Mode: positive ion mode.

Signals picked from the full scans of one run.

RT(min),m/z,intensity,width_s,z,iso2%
16.34,102.127,2.4e1,6,-,-
16.34,558.508,2.4e1,4,-,-
16.34,654.582,2.1e1,5,-,-
16.35,524.512,5.1e1,13,1,-
16.35,553.539,2.8e1,5,-,-
16.35,611.618,2.5e1,3,-,-
16.35,111.518,2.2e1,7,-,-
16.35,473.354,1.8e1,7,-,-
16.35,531.454,1.2e1,3,-,-
16.35,644.601,5.0e1,7,-,-
16.35,146.981,4.4e1,12,-,-
16.35,526.528,3.3e1,5,-,-
16.35,688.656,3.1e1,5,-,-
16.35,658.621,3.0e1,3,-,-
16.35,546.494,2.8e1,10,-,-
16.36,336.320,5.3e1,6,-,-
16.36,607.286,4.9e1,3,-,-
16.36,538.534,4.8e1,9,-,-
16.36,401.288,3.6e1,13,-,-
16.36,663.652,2.9e1,4,-,-
16.36,539.522,2.3e1,5,-,-
16.36,528.540,1.7e1,3,-,-
16.36,716.713,1.4e1,6,-,-
16.37,140.993,2.4e1,5,-,-
16.37,928.263,1.9e1,4,-,-
16.37,685.604,1.7e1,6,-,-
16.37,136.016,1.5e1,4,-,-
16.38,551.535,3.3e1,6,-,-
16.38,572.503,3.2e1,7,-,-
16.38,575.526,3.1e1,10,-,-
16.38,615.554,2.9e1,7,-,-
16.38,103.959,2.9e1,7,-,-
16.38,633.601,2.8e1,3,-,-
16.38,599.530,2.4e1,6,-,-
16.38,570.589,2.0e1,4,-,-
16.38,170.099,1.7e1,8,-,-
16.38,541.535,1.5e1,7,-,-
16.38,483.458,1.3e1,4,-,-
16.39,624.632,4.8e1,4,-,-
16.39,563.515,3.8e1,3,-,-
16.39,512.511,3.3e1,4,-,-
16.39,609.607,3.2e1,6,-,-
16.39,141.979,2.0e1,5,-,-
16.39,468.404,1.8e1,4,-,-
16.39,505.434,1.7e1,8,-,-
16.40,674.646,4.8e1,12,-,-
16.40,619.580,4.3e1,10,-,-
16.40,586.526,3.2e1,2,-,-
16.40,716.679,1.6e1,4,-,-
16.41,550.520,4.6e1,11,-,-
16.41,607.589,4.5e1,3,-,-
16.41,623.624,4.2e1,4,-,-
16.41,638.651,3.8e1,5,-,-
16.41,635.619,2.9e1,5,-,-
16.41,665.653,2.9e1,4,-,-
16.41,273.171,2.2e1,11,-,-
16.41,715.648,1.3e1,3,-,-
16.41,605.414,1.2e1,4,-,-
16.41,550.534,5.6e1,11,-,-
16.41,660.639,4.1e1,12,-,-
16.41,690.680,3.8e1,4,-,-
16.41,666.666,3.2e1,5,-,-
16.41,631.594,3.1e1,14,-,-
16.41,642.586,2.8e1,4,-,-
16.41,508.480,2.8e1,20,-,-
16.41,584.602,2.5e1,4,-,-
16.41,881.619,2.1e1,3,-,-
16.41,112.085,1.6e1,4,-,-
16.41,479.423,1.3e1,3,-,-
16.41,105.956,1.3e1,4,-,-
16.42,664.668,4.1e1,8,-,-
16.42,562.522,4.0e1,8,-,-
16.42,581.581,3.5e1,4,-,-
16.42,445.317,2.7e1,6,-,-
16.42,583.610,2.5e1,4,-,-
16.42,495.475,1.7e1,6,-,-
16.42,507.459,1.4e1,4,-,-
16.42,695.700,1.3e1,3,-,-
16.42,113.014,9.1e0,4,-,-
16.43,630.590,3.9e1,5,-,-
16.43,652.666,3.3e1,4,-,-
16.43,694.686,2.5e1,5,-,-
16.44,662.657,4.8e1,5,-,-
16.44,602.565,4.5e1,5,-,-
16.44,313.230,3.0e1,4,-,-
16.44,549.503,2.8e1,14,-,-
16.44,429.318,2.8e1,5,-,-
16.44,111.520,1.9e1,5,-,-
16.44,509.458,1.5e1,5,-,-
16.45,593.564,4.2e1,4,-,-
16.45,644.614,3.6e1,9,-,-
16.45,658.612,3.6e1,5,-,-
16.45,380.329,1.4e1,2,-,-
16.46,582.594,5.2e1,8,-,-
16.46,646.622,4.4e1,11,-,-
16.46,678.678,3.1e1,4,-,-
16.46,468.394,2.2e1,3,-,-
16.46,519.467,1.8e1,9,-,-
16.46,655.570,1.6e1,5,-,-
16.46,112.516,1.0e1,5,-,-
16.46,636.628,5.6e1,6,-,-
16.46,512.517,3.2e1,6,-,-
16.46,544.466,1.7e1,5,-,-
16.47,676.665,4.5e1,6,-,-
16.47,588.533,3.5e1,7,-,-
16.47,539.533,2.7e1,6,-,-
16.47,631.576,2.4e1,5,-,-
16.47,407.334,2.2e1,4,-,-
16.47,558.486,2.0e1,4,-,-
16.47,575.398,1.7e1,3,-,-
16.47,717.683,1.6e1,6,-,-
16.47,492.447,1.6e1,3,-,-
16.48,608.597,5.3e1,5,1,-
16.48,650.644,4.5e1,9,-,-
16.48,577.531,3.9e1,8,-,-
16.48,401.286,3.8e1,10,-,-
16.48,624.647,3.7e1,5,-,-
16.48,793.568,3.4e1,5,-,-
16.48,569.572,2.5e1,6,-,-
16.48,532.478,2.2e1,4,-,-
16.48,561.517,2.1e1,6,-,-
16.48,141.000,1.9e1,10,-,-
16.48,355.276,1.6e1,3,-,-
16.48,129.986,1.6e1,3,-,-
16.48,136.019,1.5e1,6,-,-
16.48,102.072,1.2e1,6,-,-
16.49,590.557,5.4e1,9,-,-
16.49,563.524,3.2e1,7,-,-
16.49,112.088,2.4e1,11,-,-
16.49,533.365,1.3e1,4,-,-
16.49,243.884,1.3e1,5,-,-
16.50,540.547,4.4e1,6,-,-
16.50,496.474,2.7e1,7,-,-
16.50,556.575,2.4e1,8,-,-
16.50,520.466,2.4e1,5,-,-
16.50,384.345,1.9e1,5,-,-
16.50,170.097,1.2e1,5,-,-
16.51,635.621,3.1e1,5,-,-
16.51,708.495,2.7e1,5,-,-
16.51,647.627,2.3e1,6,-,-
16.51,685.630,1.7e1,5,-,-
16.51,124.088,1.7e1,4,-,-
16.51,579.559,3.9e1,10,-,-
16.51,638.651,3.6e1,3,-,-
16.51,565.542,3.5e1,3,-,-
16.51,573.493,2.9e1,8,-,-
16.51,273.170,2.4e1,8,-,-
16.51,533.463,2.1e1,5,-,-
16.51,685.434,1.1e1,5,-,-
16.51,171.149,9.9e0,5,-,-
16.52,103.958,2.5e1,10,-,-
16.52,546.496,2.3e1,8,-,-
16.52,440.358,1.8e1,6,-,-
16.52,715.168,1.1e1,4,-,-
16.53,536.515,3.8e1,8,-,-
16.53,609.617,3.4e1,5,-,-
16.53,627.650,1.7e1,6,-,-
16.53,408.351,1.6e1,5,-,-
16.53,687.658,1.3e1,4,-,-
16.54,632.601,5.3e1,6,-,-
16.54,664.652,3.9e1,5,-,-
16.54,678.688,3.5e1,6,-,-
16.54,217.106,3.0e1,7,-,-
16.54,512.505,2.8e1,4,-,-
16.54,313.237,2.7e1,5,-,-
16.54,710.671,2.3e1,5,-,-
16.54,569.588,1.9e1,6,-,-
16.54,528.409,1.7e1,5,-,-
16.54,505.427,1.3e1,4,-,-
16.55,139.991,2.3e1,6,-,-
16.55,339.354,1.7e1,4,-,-
16.55,726.679,1.6e1,6,-,-
16.55,607.446,1.6e1,5,-,-
16.56,603.549,3.7e1,5,-,-
16.56,701.587,2.4e1,3,-,-
16.56,583.598,2.1e1,5,-,-
16.56,494.446,2.1e1,9,-,-
16.56,533.355,1.9e1,8,-,-
16.56,709.486,1.6e1,3,-,-
16.56,707.692,1.3e1,4,-,-
16.56,517.431,1.2e1,3,-,-
16.57,406.332,4.7e1,10,-,-
16.57,605.574,4.1e1,7,-,-
16.57,577.544,3.5e1,4,-,-
16.57,621.609,3.3e1,4,-,-
16.57,595.595,2.9e1,7,-,-
16.57,693.452,2.5e1,4,-,-
16.57,587.511,2.5e1,3,-,-
16.57,732.578,1.2e1,5,-,-
16.57,324.330,4.7e1,4,-,-
16.57,146.979,3.8e1,5,-,-
16.57,574.524,3.8e1,13,-,-
16.57,645.604,3.1e1,6,-,-
16.57,672.632,3.0e1,6,-,-
16.57,510.499,2.6e1,4,-,-
16.57,591.397,1.4e1,8,-,-
16.58,684.640,2.3e1,6,-,-
16.58,397.329,2.3e1,4,-,-
16.58,341.265,2.1e1,5,-,-
16.59,662.651,4.5e1,3,-,-
